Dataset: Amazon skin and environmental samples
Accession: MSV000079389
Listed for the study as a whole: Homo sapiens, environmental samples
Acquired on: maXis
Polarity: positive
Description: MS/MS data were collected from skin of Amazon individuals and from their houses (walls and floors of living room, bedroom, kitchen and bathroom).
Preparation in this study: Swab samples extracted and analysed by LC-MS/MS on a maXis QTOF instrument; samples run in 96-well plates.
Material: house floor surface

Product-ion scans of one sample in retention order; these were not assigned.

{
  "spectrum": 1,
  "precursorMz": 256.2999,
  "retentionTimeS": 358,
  "data": [[256.2989, 100], [237.2220, 13], [121.1003, 9], [157.1246, 8], [139.1108, 7], [107.0857, 6], [181.1582, 6], [85.1032, 6], [109.0996, 6], [219.2108, 6], [220.2166, 5], [149.1297, 5], [161.0954, 5], [81.0714, 5], [103.0794, 5], [127.0731, 5], [185.1542, 5], [109.0678, 4], [123.1145, 4], [203.1779, 4], [239.2016, 4], [83.0874, 4], [193.1928, 4], [153.1319, 4], [105.0710, 4], [99.0780, 4], [99.1196, 4], [131.1117, 4], [129.1286, 4], [174.1347, 4], [86.1007, 4], [199.1065, 4], [151.1115, 4], [215.2628, 4], [238.1973, 4], [150.0941, 4]]
}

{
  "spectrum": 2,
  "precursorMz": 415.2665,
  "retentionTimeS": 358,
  "data": [[415.2660, 100], [396.3118, 24], [243.1260, 11], [227.1639, 10], [211.1418, 9], [95.0842, 9], [413.3189, 8], [181.1255, 7], [288.2661, 7], [121.1000, 7], [191.1470, 7], [396.2430, 7], [209.1465, 7], [389.3243, 7], [217.2039, 7], [206.1500, 6], [397.1458, 6], [193.1596, 6], [241.1554, 6], [397.3094, 6], [394.1721, 6], [177.1329, 6], [197.1170, 6], [278.1713, 6], [149.0923, 6], [195.1402, 6], [107.0829, 6], [279.1935, 6], [335.2581, 6], [357.2135, 6], [123.0418, 6], [147.1132, 6], [183.1094, 6], [359.3174, 6], [397.2624, 6], [374.1416, 6]]
}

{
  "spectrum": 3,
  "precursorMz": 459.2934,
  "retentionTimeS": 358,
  "data": [[459.2927, 100], [457.3370, 11], [269.1924, 10], [442.2606, 10], [423.3527, 9], [213.1242, 9], [443.3257, 8], [398.3630, 8], [279.2333, 8], [441.2925, 8], [225.1480, 8], [423.2998, 8], [423.3396, 8], [140.0694, 8], [235.2094, 7], [261.1445, 7], [305.2150, 7], [381.2662, 7], [96.0884, 7], [121.0624, 7], [327.2257, 7], [155.1097, 7], [163.1153, 7], [185.0839, 7], [255.1275, 7], [93.0710, 6], [209.1321, 6], [279.2000, 6], [389.2577, 6], [413.3615, 6], [457.3784, 6], [376.1709, 6], [185.0595, 6], [173.1392, 6], [191.1479, 6], [301.2090, 6]]
}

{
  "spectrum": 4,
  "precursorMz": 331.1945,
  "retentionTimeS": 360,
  "data": [[239.2021, 100], [111.1162, 80], [331.1966, 66], [135.1165, 62], [313.1882, 61], [295.2243, 61], [138.1047, 52], [91.0549, 50], [222.1601, 48], [288.1603, 47], [139.1111, 46], [112.0781, 42], [133.1032, 42], [141.0570, 42], [105.0669, 41], [255.2373, 39], [293.2549, 39], [109.1052, 39], [188.0983, 38], [99.0504, 37], [149.0778, 37], [313.2784, 37], [167.1004, 37], [238.1916, 36], [100.0382, 35], [150.0893, 35], [258.1500, 35], [266.1454, 35], [329.2537, 35], [205.1294, 35], [313.1044, 35], [96.0791, 34], [127.0709, 34], [169.0282, 34], [175.0989, 34], [289.1871, 34]]
}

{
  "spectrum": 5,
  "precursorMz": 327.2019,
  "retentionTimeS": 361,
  "data": [[327.1990, 100], [155.1069, 55], [307.2309, 43], [143.0900, 38], [91.0529, 36], [199.0419, 33], [263.2180, 33], [119.0855, 31], [114.0949, 31], [293.2099, 29], [271.1405, 28], [254.1724, 27], [131.1116, 26], [200.0697, 26], [145.1012, 25], [220.2616, 25], [309.1846, 24], [257.1254, 24], [216.1298, 23], [271.2123, 23], [99.1176, 23], [151.0771, 23], [291.2294, 23], [273.1934, 22], [291.1238, 22], [125.0953, 22], [175.1460, 22], [309.1981, 22], [163.1127, 21], [265.2248, 21], [231.1776, 21], [85.1001, 20], [207.0614, 20], [209.1579, 20], [253.2003, 20], [207.1386, 20]]
}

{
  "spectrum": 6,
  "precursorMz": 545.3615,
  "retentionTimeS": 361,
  "data": [[545.3616, 100], [255.2309, 31], [543.3341, 22], [121.1014, 18], [227.1263, 16], [231.1232, 15], [165.1314, 15], [337.2190, 13], [256.2308, 13], [531.3224, 13], [488.2979, 12], [134.1038, 12], [139.1133, 12], [244.1592, 12], [187.1494, 12], [542.3761, 12], [265.1762, 11], [89.0606, 11], [96.0851, 11], [302.2351, 11], [279.2298, 11], [197.0806, 11], [300.2003, 11], [526.3670, 11], [163.1127, 11], [341.2468, 11], [357.2099, 11], [379.2152, 11], [387.2394, 11], [213.1676, 10], [215.1080, 10], [244.1281, 10], [261.1064, 10], [318.3037, 10], [497.1457, 10], [508.3754, 10]]
}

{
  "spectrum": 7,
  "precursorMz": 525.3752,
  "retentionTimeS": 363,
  "data": [[143.1046, 100], [505.3501, 85], [371.2434, 78], [489.3485, 65], [125.0953, 62], [227.1688, 58], [189.1649, 57], [133.0986, 55], [507.3565, 55], [157.1258, 52], [265.1781, 52], [490.3585, 51], [109.1003, 49], [341.1989, 48], [169.1236, 46], [275.1980, 46], [488.3313, 46], [261.1898, 46], [525.3698, 46], [159.0829, 45], [438.3762, 45], [179.1041, 43], [97.0668, 42], [508.3764, 42], [509.3793, 42], [491.3755, 41], [523.3054, 40], [389.2791, 40], [472.3513, 38], [177.1370, 38], [183.1185, 38], [509.3490, 37], [87.0663, 37], [95.0849, 37], [293.1873, 37], [468.3287, 37]]
}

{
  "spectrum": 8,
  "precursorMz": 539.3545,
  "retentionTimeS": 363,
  "data": [[227.1269, 100], [521.3416, 96], [519.3202, 91], [522.3452, 85], [505.3514, 78], [145.1218, 78], [377.2328, 68], [136.1188, 67], [501.3180, 58], [213.1167, 56], [233.1508, 56], [519.3306, 55], [127.1151, 53], [379.2517, 52], [480.3437, 50], [165.0975, 48], [98.0969, 47], [273.2097, 46], [141.0894, 45], [189.1141, 45], [202.0966, 45], [207.1414, 44], [537.3401, 44], [363.2241, 43], [123.0380, 43], [219.1358, 43], [235.2000, 43], [487.3333, 43], [344.1799, 42], [100.0866, 41], [109.0594, 41], [249.0699, 41], [485.3341, 41], [223.1664, 41], [407.2321, 41], [125.0980, 40]]
}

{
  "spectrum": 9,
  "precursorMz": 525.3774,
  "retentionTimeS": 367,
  "data": [[507.3693, 100], [143.1075, 61], [123.0822, 56], [125.0951, 54], [85.0652, 53], [523.3671, 53], [225.1499, 51], [177.1672, 48], [181.1193, 48], [505.3467, 46], [471.3464, 44], [508.3689, 44], [155.1075, 44], [371.2420, 43], [205.1577, 42], [107.0843, 42], [490.3705, 42], [167.1067, 41], [183.1371, 40], [163.1084, 38], [253.1423, 38], [109.0989, 37], [522.3545, 37], [489.3547, 36], [135.0787, 35], [209.1176, 34], [523.3290, 34], [187.1586, 34], [241.1371, 34], [235.1703, 34], [504.8840, 34], [509.3728, 34], [127.0779, 33], [127.1097, 33], [219.1712, 33], [135.1175, 33]]
}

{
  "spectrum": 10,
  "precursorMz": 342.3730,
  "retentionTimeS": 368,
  "data": [[342.3723, 100], [340.3546, 11], [327.1958, 10], [155.1426, 8], [105.0730, 8], [323.2566, 7], [327.3192, 6], [324.3048, 6], [165.1733, 6], [153.0524, 6], [156.1455, 6], [88.0766, 5], [315.2185, 5], [123.1148, 5], [246.2264, 5], [223.0736, 5], [80.8877, 4], [143.0711, 4], [182.1153, 4], [186.2250, 4], [259.2083, 4], [93.0692, 4], [187.1478, 4], [163.1063, 4], [267.2361, 4], [283.2875, 4], [296.3028, 4], [107.0467, 4], [173.1340, 4], [237.1556, 4], [249.1549, 4], [279.1071, 4], [340.2452, 4], [95.0842, 4], [157.1009, 4], [213.1097, 4]]
}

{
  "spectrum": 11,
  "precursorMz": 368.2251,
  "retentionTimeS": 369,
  "data": [[327.1994, 100], [345.2112, 77], [346.2115, 26], [328.2018, 24], [91.0528, 12], [351.2888, 11], [350.3075, 8], [171.0124, 8], [351.2568, 8], [185.0236, 7], [199.0465, 7], [168.1066, 7], [309.1854, 7], [349.2755, 7], [323.2856, 6], [85.1046, 5], [147.1180, 5], [333.2817, 5], [227.0821, 5], [183.1093, 5], [148.0890, 5], [187.1614, 5], [146.0830, 5], [293.2224, 5], [295.2019, 5], [123.1175, 5], [167.0165, 5], [305.1351, 4], [101.0614, 4], [130.0553, 4], [311.2216, 4], [92.0573, 4], [228.0718, 4], [291.2428, 4], [326.3164, 4], [333.2226, 4]]
}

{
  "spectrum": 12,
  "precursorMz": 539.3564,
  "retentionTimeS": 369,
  "data": [[521.3434, 100], [293.2166, 75], [537.3472, 70], [249.1822, 66], [523.3687, 61], [145.1250, 56], [221.1548, 54], [539.3503, 53], [331.2324, 52], [525.3360, 51], [195.1424, 49], [539.3593, 49], [177.1250, 47], [501.3540, 47], [123.0778, 45], [297.2403, 44], [522.3800, 43], [139.1110, 40], [333.2063, 40], [111.0806, 39], [519.3303, 39], [505.3513, 38], [259.1676, 37], [235.2216, 36], [163.1083, 35], [443.7627, 35], [519.2935, 35], [97.0640, 34], [109.0671, 34], [291.1904, 34], [107.0832, 33], [277.2370, 33], [522.3309, 32], [305.1594, 31], [399.2483, 31], [127.1112, 31]]
}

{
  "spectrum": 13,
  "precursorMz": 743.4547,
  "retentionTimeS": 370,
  "data": [[227.1279, 100], [293.2118, 45], [399.2363, 38], [397.2196, 38], [569.3336, 36], [415.2318, 29], [725.4329, 28], [537.3434, 27], [245.1334, 25], [741.4412, 24], [193.1209, 21], [416.2354, 21], [171.1019, 20], [707.4410, 20], [535.3287, 19], [455.2657, 17], [309.2047, 17], [437.2544, 17], [125.0929, 17], [275.1981, 16], [727.4685, 16], [209.1281, 16], [607.3458, 15], [215.1227, 15], [400.2406, 15], [577.1421, 15], [723.4161, 15], [203.1665, 15], [377.2281, 15], [726.4453, 15], [740.4185, 15], [252.1860, 14], [179.1069, 14], [723.4344, 14], [313.2293, 13], [118.0487, 13]]
}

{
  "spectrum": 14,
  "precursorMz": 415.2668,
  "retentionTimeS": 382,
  "data": [[415.2680, 100], [143.0663, 12], [229.1630, 9], [397.3399, 7], [109.1010, 7], [413.2379, 7], [152.1102, 6], [399.2404, 6], [413.3003, 6], [120.0900, 6], [173.1222, 6], [256.1383, 6], [398.2864, 6], [271.2059, 6], [407.2807, 5], [213.1677, 5], [361.2404, 5], [413.3347, 5], [171.1048, 5], [396.7338, 5], [117.0722, 5], [189.1302, 5], [241.1955, 5], [372.2405, 5], [139.1157, 5], [193.0022, 5], [179.1081, 5], [337.3117, 5], [259.1154, 5], [90.0899, 5], [195.0486, 5], [331.1573, 5], [86.0952, 5], [197.1477, 5], [371.2363, 5], [123.1175, 5]]
}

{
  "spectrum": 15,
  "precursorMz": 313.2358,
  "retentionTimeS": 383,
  "data": [[313.2362, 100], [295.2264, 30], [277.2152, 29], [95.0855, 16], [155.1028, 16], [127.1123, 14], [171.1019, 14], [296.2318, 14], [197.1565, 13], [114.1013, 12], [267.2329, 12], [96.0930, 10], [179.0325, 10], [135.0823, 10], [149.0624, 10], [179.1788, 10], [311.2396, 10], [231.2051, 10], [107.0845, 10], [270.3129, 9], [147.0795, 9], [229.1089, 9], [109.0980, 9], [141.1259, 9], [161.0929, 9], [249.2213, 9], [311.2301, 9], [119.0856, 9], [169.0850, 8], [109.0657, 8], [137.0599, 8], [137.0995, 8], [143.1044, 8], [180.1141, 8], [188.0846, 8], [195.1389, 8]]
}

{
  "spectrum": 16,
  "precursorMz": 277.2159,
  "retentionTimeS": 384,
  "data": [[277.2132, 100], [235.1708, 69], [135.1196, 46], [221.1170, 34], [170.1284, 30], [133.0859, 29], [149.0248, 27], [99.0207, 26], [158.1002, 25], [236.1679, 24], [139.0735, 24], [195.0653, 24], [113.0961, 23], [180.1457, 22], [261.2176, 22], [121.0987, 22], [85.0634, 21], [149.1337, 21], [183.1094, 21], [196.1051, 21], [99.0820, 21], [131.0867, 21], [160.1179, 21], [243.2083, 21], [111.1141, 20], [93.0692, 20], [233.0435, 20], [81.0684, 19], [165.0476, 19], [91.0549, 19], [213.1649, 19], [119.0812, 19], [159.1170, 19], [258.1915, 19], [147.0819, 18], [201.1596, 18]]
}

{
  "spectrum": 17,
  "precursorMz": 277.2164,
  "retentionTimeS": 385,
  "data": [[277.2184, 100], [95.0856, 27], [165.1247, 24], [222.1111, 22], [231.2140, 22], [109.0636, 21], [149.0204, 21], [235.1664, 19], [207.1025, 19], [217.1921, 19], [221.1150, 19], [129.0777, 17], [147.1169, 16], [151.1110, 16], [135.1162, 16], [166.1328, 16], [105.0709, 15], [171.1125, 15], [133.1022, 14], [233.2225, 14], [109.0998, 14], [137.1328, 14], [153.1294, 14], [213.1648, 13], [138.1256, 13], [238.1147, 13], [269.1374, 13], [221.1536, 13], [173.0973, 12], [179.1098, 12], [259.2056, 12], [97.0894, 12], [217.0749, 12], [111.0826, 12], [219.1742, 12], [232.0763, 12]]
}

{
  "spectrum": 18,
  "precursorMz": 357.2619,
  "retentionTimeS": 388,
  "data": [[357.2617, 100], [167.1054, 21], [341.2132, 15], [125.0953, 12], [263.2397, 11], [341.2740, 10], [321.2759, 10], [327.8336, 9], [319.3061, 8], [98.0753, 8], [130.0576, 8], [184.2086, 8], [227.1394, 8], [265.2508, 8], [106.0514, 8], [191.0709, 8], [195.1013, 8], [157.1233, 7], [279.1535, 7], [132.0924, 7], [280.2341, 7], [155.1486, 7], [303.2661, 7], [263.1407, 7], [293.2104, 7], [213.1474, 7], [229.0847, 7], [199.1514, 6], [339.2354, 6], [173.0215, 6], [319.2622, 6], [189.1603, 6], [279.2196, 6], [338.2715, 6], [340.2415, 6], [321.1691, 6]]
}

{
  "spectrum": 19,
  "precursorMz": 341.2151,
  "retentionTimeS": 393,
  "data": [[341.2158, 100], [91.0542, 36], [159.0079, 33], [339.2855, 31], [167.1470, 23], [277.2248, 23], [123.1148, 22], [301.1456, 22], [185.0228, 21], [245.2283, 20], [209.1542, 19], [222.1956, 18], [303.2454, 18], [322.2498, 18], [298.2742, 18], [247.1725, 17], [221.2335, 17], [227.2020, 17], [135.1152, 16], [125.1353, 16], [172.1518, 15], [221.1891, 15], [103.0551, 15], [217.1482, 15], [229.1510, 15], [326.2662, 15], [93.0730, 14], [153.0568, 14], [239.0729, 14], [259.2467, 14], [279.2333, 14], [324.3141, 14], [131.0925, 14], [135.0795, 14], [151.1506, 14], [181.1561, 14]]
}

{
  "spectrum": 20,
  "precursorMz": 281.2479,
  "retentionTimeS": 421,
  "data": [[265.2508, 100], [97.0619, 93], [247.2418, 92], [246.2245, 84], [107.0913, 80], [111.1179, 73], [245.2268, 69], [281.2498, 67], [242.2480, 64], [165.1635, 60], [141.1277, 56], [125.1329, 56], [263.2345, 56], [163.1489, 55], [185.1536, 54], [97.1031, 51], [81.0719, 50], [155.1449, 50], [247.1645, 48], [205.1917, 48], [149.0233, 43], [125.0929, 40], [143.1066, 40], [154.0803, 40], [165.1323, 39], [169.1236, 38], [113.1032, 38], [179.1520, 37], [96.0851, 37], [150.0287, 37], [222.1983, 37], [99.0819, 36], [157.1265, 36], [181.1595, 35], [205.0864, 35], [161.1341, 34]]
}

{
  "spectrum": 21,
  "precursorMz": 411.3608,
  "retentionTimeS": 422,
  "data": [[411.3634, 100], [409.2097, 67], [187.1503, 23], [161.1028, 22], [392.3072, 22], [409.3813, 21], [393.3472, 21], [209.1265, 19], [83.0547, 19], [205.1594, 18], [237.1645, 17], [409.2674, 16], [241.1705, 15], [273.2097, 15], [182.1212, 14], [249.2239, 14], [176.1551, 14], [345.3094, 14], [121.1040, 14], [159.0843, 13], [365.3251, 13], [111.1203, 13], [189.1628, 13], [249.2153, 13], [163.1507, 13], [173.0950, 13], [301.1335, 13], [349.3046, 13], [157.1075, 13], [217.1655, 13], [313.2306, 13], [395.2853, 13], [201.1620, 12], [377.2817, 12], [235.1500, 12], [393.3124, 12]]
}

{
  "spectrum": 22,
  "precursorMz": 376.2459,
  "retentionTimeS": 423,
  "data": [[376.2465, 100], [195.1227, 15], [316.2227, 13], [135.1211, 12], [155.1039, 10], [109.0990, 10], [354.6861, 8], [189.0948, 8], [359.2625, 8], [97.1036, 8], [107.0726, 8], [98.9732, 8], [259.0100, 7], [201.1230, 7], [201.1851, 7], [164.1071, 7], [295.1133, 7], [199.1178, 7], [237.0853, 6], [315.2222, 6], [302.0973, 6], [303.1798, 6], [374.2553, 6], [85.1075, 6], [230.1513, 6], [259.2500, 6], [314.2805, 6], [223.0678, 6], [324.1618, 6], [135.0819, 6], [205.1209, 6], [329.2284, 6], [333.2373, 6], [358.3347, 5], [245.1141, 5], [277.0915, 5]]
}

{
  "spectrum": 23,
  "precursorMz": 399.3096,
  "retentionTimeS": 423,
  "data": [[399.3093, 100], [135.1156, 18], [191.1781, 16], [121.1037, 10], [381.3419, 10], [109.0990, 9], [382.3474, 8], [163.1456, 7], [397.2996, 7], [363.3246, 7], [380.3303, 6], [383.2831, 6], [397.3363, 6], [195.1370, 6], [397.3052, 6], [163.1078, 5], [207.1103, 5], [116.0763, 5], [93.0711, 5], [355.2067, 5], [296.1729, 5], [94.0384, 5], [160.1180, 5], [273.2496, 5], [95.0853, 5], [258.1916, 5], [261.1935, 5], [94.0711, 5], [185.1336, 5], [251.2494, 5], [100.0799, 5], [201.1625, 5], [207.1410, 5], [240.1809, 5], [203.1468, 4], [300.2687, 4]]
}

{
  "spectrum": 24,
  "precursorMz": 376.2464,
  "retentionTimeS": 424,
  "data": [[376.2451, 100], [195.1248, 9], [89.0579, 8], [219.1389, 6], [374.2388, 6], [229.1479, 6], [83.0856, 6], [316.2234, 5], [127.1493, 5], [131.1162, 5], [253.1877, 5], [111.1183, 5], [197.1169, 5], [91.0510, 5], [251.1767, 5], [149.1019, 5], [201.0919, 5], [217.1224, 5], [222.0977, 5], [310.1737, 5], [153.0900, 4], [205.0894, 4], [264.1233, 4], [228.2099, 4], [274.1176, 4], [301.2579, 4], [330.1883, 4], [155.1063, 4], [265.1375, 4], [360.2977, 4], [119.0877, 4], [185.0892, 4], [223.1478, 4], [336.7155, 4], [341.2782, 4], [236.1676, 4]]
}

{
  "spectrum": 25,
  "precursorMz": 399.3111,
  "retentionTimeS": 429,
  "data": [[399.3076, 100], [363.3251, 11], [95.0846, 10], [299.1576, 8], [397.2670, 7], [199.0725, 7], [157.1604, 6], [111.1202, 6], [133.0971, 6], [397.3171, 6], [315.1580, 5], [123.1217, 5], [166.0890, 5], [191.1777, 5], [113.1263, 5], [149.1279, 5], [240.1126, 5], [135.1173, 5], [306.2155, 5], [314.2551, 5], [325.2537, 5], [125.0573, 5], [219.1327, 5], [226.0195, 4], [282.0136, 4], [329.2456, 4], [355.2845, 4], [257.1889, 4], [282.7619, 4], [271.1530, 4], [293.2508, 4], [372.2514, 4], [397.4128, 4], [288.1866, 4], [379.2186, 4], [110.1061, 4]]
}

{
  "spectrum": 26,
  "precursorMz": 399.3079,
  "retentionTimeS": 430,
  "data": [[399.3071, 100], [95.0853, 10], [299.1598, 9], [397.2356, 8], [381.3032, 7], [295.2186, 7], [147.0479, 5], [125.0977, 5], [397.4244, 5], [84.0979, 5], [131.0888, 5], [254.0486, 5], [290.0967, 5], [341.2429, 5], [81.0737, 5], [298.1841, 5], [389.8260, 5], [137.1365, 5], [268.2213, 5], [218.1304, 5], [233.0735, 5], [111.1163, 5], [303.6709, 5], [397.3104, 5], [177.1274, 4], [300.2474, 4], [303.2069, 4], [255.2319, 4], [282.0938, 4], [177.1671, 4], [215.1633, 4], [83.0909, 4], [148.1202, 4], [285.2413, 4], [106.0472, 4], [119.0789, 4]]
}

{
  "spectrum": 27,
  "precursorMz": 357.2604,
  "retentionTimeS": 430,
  "data": [[357.2613, 100], [355.2805, 58], [355.4121, 26], [95.0873, 18], [245.2225, 13], [183.1028, 11], [263.2358, 10], [244.2273, 9], [294.1879, 8], [295.2630, 8], [97.1069, 8], [107.0844, 8], [189.1600, 8], [319.2796, 8], [119.0854, 8], [122.1032, 7], [123.1218, 7], [171.0993, 7], [323.1812, 7], [354.4158, 7], [221.2272, 7], [233.2241, 7], [293.1896, 7], [203.0954, 7], [125.0951, 7], [302.2902, 7], [96.0889, 6], [180.1885, 6], [205.1575, 6], [217.1889, 6], [239.1463, 6], [109.0988, 6], [339.2992, 6], [256.2843, 6], [284.2717, 6], [309.2602, 6]]
}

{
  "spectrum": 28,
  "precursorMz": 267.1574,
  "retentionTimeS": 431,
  "data": [[267.1562, 100], [190.1376, 9], [173.0973, 9], [236.0943, 9], [138.1022, 8], [135.1233, 8], [97.0992, 8], [186.1067, 8], [232.1490, 8], [177.1593, 7], [231.1408, 7], [176.0761, 7], [139.1157, 7], [95.0854, 7], [244.1189, 7], [209.1224, 7], [203.1466, 7], [209.0745, 7], [183.0904, 6], [204.0913, 6], [249.1434, 6], [101.0608, 6], [107.0837, 6], [142.1264, 6], [244.1685, 6], [172.0969, 6], [221.1506, 6], [163.1483, 5], [207.1387, 5], [247.2443, 5], [250.1474, 5], [87.0533, 5], [167.1042, 5], [181.0785, 5], [187.1151, 5], [223.0794, 5]]
}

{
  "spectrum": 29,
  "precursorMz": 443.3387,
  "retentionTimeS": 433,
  "data": [[443.3376, 100], [191.1812, 15], [425.3281, 12], [127.1104, 12], [425.3767, 11], [427.3590, 10], [147.1171, 9], [189.1615, 8], [441.3301, 8], [137.1333, 8], [426.4018, 8], [123.1186, 8], [107.0857, 7], [225.1628, 7], [427.3256, 7], [265.2573, 7], [424.3362, 7], [161.1315, 7], [159.0817, 6], [347.3174, 6], [121.1014, 6], [95.0849, 6], [203.1773, 6], [276.2773, 6], [195.1179, 6], [243.1383, 6], [405.3434, 6], [263.2314, 6], [409.3441, 5], [95.0516, 5], [133.1043, 5], [313.2220, 5], [297.2191, 5], [240.1129, 5], [251.2177, 5], [235.2067, 5]]
}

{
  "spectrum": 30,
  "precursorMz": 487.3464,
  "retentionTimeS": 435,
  "data": [[469.3317, 100], [487.3509, 55], [423.3227, 30], [470.3341, 30], [485.3280, 20], [441.3356, 12], [471.3364, 11], [484.3344, 10], [185.1319, 10], [409.3098, 10], [331.2331, 10], [181.0880, 10], [149.1310, 9], [161.1322, 9], [427.3245, 9], [381.3195, 8], [424.3275, 8], [443.3552, 7], [285.1799, 7], [345.2025, 7], [428.3241, 6], [125.0641, 6], [123.0425, 6], [215.1430, 6], [165.1309, 6], [191.1807, 6], [217.1591, 6], [126.0978, 6], [165.0889, 6], [159.0028, 6], [191.1154, 6], [218.1658, 6], [239.2419, 6], [469.3930, 6], [311.2389, 6], [349.3146, 6]]
}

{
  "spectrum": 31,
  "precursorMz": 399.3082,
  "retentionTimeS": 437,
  "data": [[399.3084, 100], [365.3108, 11], [95.0861, 8], [163.1508, 7], [180.0980, 7], [382.3319, 7], [339.2813, 7], [205.1549, 6], [285.2609, 6], [270.1559, 6], [356.3088, 6], [375.2382, 6], [249.2239, 6], [383.2829, 6], [357.2814, 6], [303.1864, 6], [370.2294, 6], [135.1141, 6], [171.1125, 6], [338.2165, 6], [382.2876, 6], [383.3381, 6], [204.1140, 5], [160.1191, 5], [213.1502, 5], [227.1809, 5], [380.3437, 5], [97.1031, 5], [397.1834, 5], [121.0723, 5], [208.1270, 5], [381.2553, 5], [299.1647, 5], [127.0753, 5], [183.1738, 5], [143.0758, 5]]
}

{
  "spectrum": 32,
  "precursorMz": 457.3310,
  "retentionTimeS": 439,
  "data": [[457.3364, 100], [135.0434, 49], [383.3293, 43], [455.3467, 39], [153.0535, 38], [411.3211, 35], [275.2729, 28], [231.1711, 26], [211.1488, 25], [339.2664, 24], [365.3203, 24], [437.3411, 23], [333.1743, 22], [179.1788, 21], [275.1587, 21], [147.1156, 21], [109.0992, 19], [95.0890, 19], [146.1190, 19], [175.1471, 19], [229.1577, 18], [455.2844, 18], [429.3324, 18], [439.3232, 18], [440.3245, 17], [210.1539, 17], [341.2065, 17], [339.2301, 17], [390.3369, 17], [329.2449, 17], [405.3430, 17], [313.2449, 16], [189.1603, 16], [298.2806, 16], [110.0708, 16], [179.1511, 16]]
}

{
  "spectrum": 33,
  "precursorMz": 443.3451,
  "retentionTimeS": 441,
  "data": [[443.3391, 100], [441.3352, 21], [407.3288, 20], [425.3302, 19], [191.1058, 15], [173.0965, 11], [107.0879, 11], [211.1466, 11], [187.1435, 10], [424.3289, 8], [95.0842, 8], [423.2899, 7], [238.1333, 7], [427.3538, 7], [159.1143, 7], [343.2658, 7], [254.2519, 7], [426.3483, 7], [261.1934, 7], [199.1094, 7], [239.1448, 7], [191.1795, 7], [405.3432, 6], [267.1759, 6], [201.1310, 6], [243.1369, 6], [263.2473, 6], [151.1506, 6], [96.0872, 6], [109.1020, 6], [183.1283, 6], [137.0942, 6], [409.3533, 6], [179.0893, 5], [242.1197, 5], [219.1698, 5]]
}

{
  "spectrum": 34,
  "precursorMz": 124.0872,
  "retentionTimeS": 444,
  "data": [[124.0871, 100], [97.1051, 16]]
}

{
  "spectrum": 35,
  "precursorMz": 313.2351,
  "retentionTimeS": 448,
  "data": [[313.2362, 100], [95.0840, 14], [123.1219, 9], [268.1109, 9], [282.1308, 9], [235.2458, 8], [195.1751, 7], [254.2643, 7], [215.1809, 7], [207.2061, 7], [111.0994, 6], [109.1029, 6], [153.1047, 6], [99.1195, 6], [209.1205, 6], [263.0277, 6], [96.0871, 6], [163.9771, 6], [191.1807, 6], [107.0795, 6], [164.1503, 6], [296.2410, 6], [125.1308, 6], [294.1847, 6], [311.2097, 6], [166.1686, 5], [209.1924, 5], [253.2589, 5], [277.2898, 5], [252.1606, 5], [269.1209, 5], [164.1120, 5], [229.0666, 5], [235.2062, 5], [281.1232, 5], [257.2415, 5]]
}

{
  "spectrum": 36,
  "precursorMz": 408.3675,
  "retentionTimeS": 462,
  "data": [[391.3402, 100], [392.3447, 32], [133.0860, 24], [195.1220, 16], [89.0576, 9], [177.1108, 9], [393.3493, 7], [134.0911, 6], [408.3666, 6], [251.1797, 6], [371.2760, 5], [194.0834, 5], [153.1317, 4], [149.0315, 4], [285.7116, 4], [87.0459, 4], [229.2079, 4], [285.2747, 4], [214.1177, 4], [151.0946, 4]]
}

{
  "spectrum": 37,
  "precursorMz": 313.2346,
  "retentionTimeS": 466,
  "data": [[313.2369, 100], [109.1030, 15], [270.2758, 14], [281.7000, 10], [163.0973, 9], [111.1190, 8], [269.1404, 8], [165.1527, 8], [209.1117, 8], [289.1765, 8], [130.1618, 8], [143.1066, 8], [169.1236, 8], [283.6922, 8], [96.0890, 7], [229.0544, 7], [293.2924, 7], [115.9669, 7], [153.0899, 7], [271.2318, 7], [107.0815, 7], [171.1176, 7], [111.0804, 7], [273.1143, 7], [275.2739, 6], [289.1055, 6], [97.0639, 6], [277.2168, 6], [303.6814, 6], [128.0407, 6], [276.2726, 5], [261.2540, 5], [93.0671, 5], [261.1801, 5], [264.0991, 5], [293.2169, 5]]
}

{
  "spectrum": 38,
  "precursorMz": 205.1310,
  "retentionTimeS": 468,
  "data": [[205.1301, 100], [151.0795, 20], [187.1503, 19], [135.1117, 17], [101.0562, 16], [141.0899, 16], [147.0827, 16], [123.0821, 16], [181.9810, 15], [196.0798, 13], [178.1188, 11], [161.0625, 11], [174.9171, 9], [162.0884, 4], [134.0991, 4], [159.0854, 4], [186.0152, 4]]
}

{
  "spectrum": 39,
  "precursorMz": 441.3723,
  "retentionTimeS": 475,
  "data": [[423.3596, 100], [441.3689, 80], [405.3525, 55], [95.0851, 49], [235.1698, 40], [191.1809, 35], [201.1645, 28], [219.1750, 27], [121.1031, 26], [424.3611, 26], [133.1006, 25], [231.2128, 21], [439.3202, 20], [406.3587, 20], [439.3504, 19], [123.1183, 19], [163.1471, 18], [109.1015, 18], [269.2267, 16], [245.2274, 16], [177.1633, 16], [205.1933, 16], [189.1612, 16], [137.1326, 15], [231.1389, 15], [207.1694, 15], [97.1010, 14], [171.1218, 14], [267.2101, 14], [401.3011, 14], [175.1486, 13], [191.1468, 13], [425.3651, 13], [187.1468, 12], [135.1180, 12], [149.1337, 12]]
}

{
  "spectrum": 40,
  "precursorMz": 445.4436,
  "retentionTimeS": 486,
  "data": [[445.4447, 100], [427.4297, 49], [409.4171, 33], [287.2502, 14], [411.4317, 14], [443.4174, 13], [269.2357, 12], [428.4346, 12], [189.1617, 12], [399.4305, 11], [231.1776, 10], [247.2859, 9], [123.1392, 8], [93.0871, 8], [215.1800, 8], [156.1177, 8], [193.1559, 8], [192.1442, 7], [137.0882, 7], [147.1412, 7], [173.1646, 7], [107.1043, 7], [410.4263, 7], [233.2619, 7], [83.0975, 7], [381.4167, 7], [344.3318, 7], [109.1207, 7], [273.2349, 7], [111.1375, 7], [233.1939, 6], [288.2529, 6], [135.1407, 6], [149.1584, 6], [253.2365, 6], [186.1641, 6]]
}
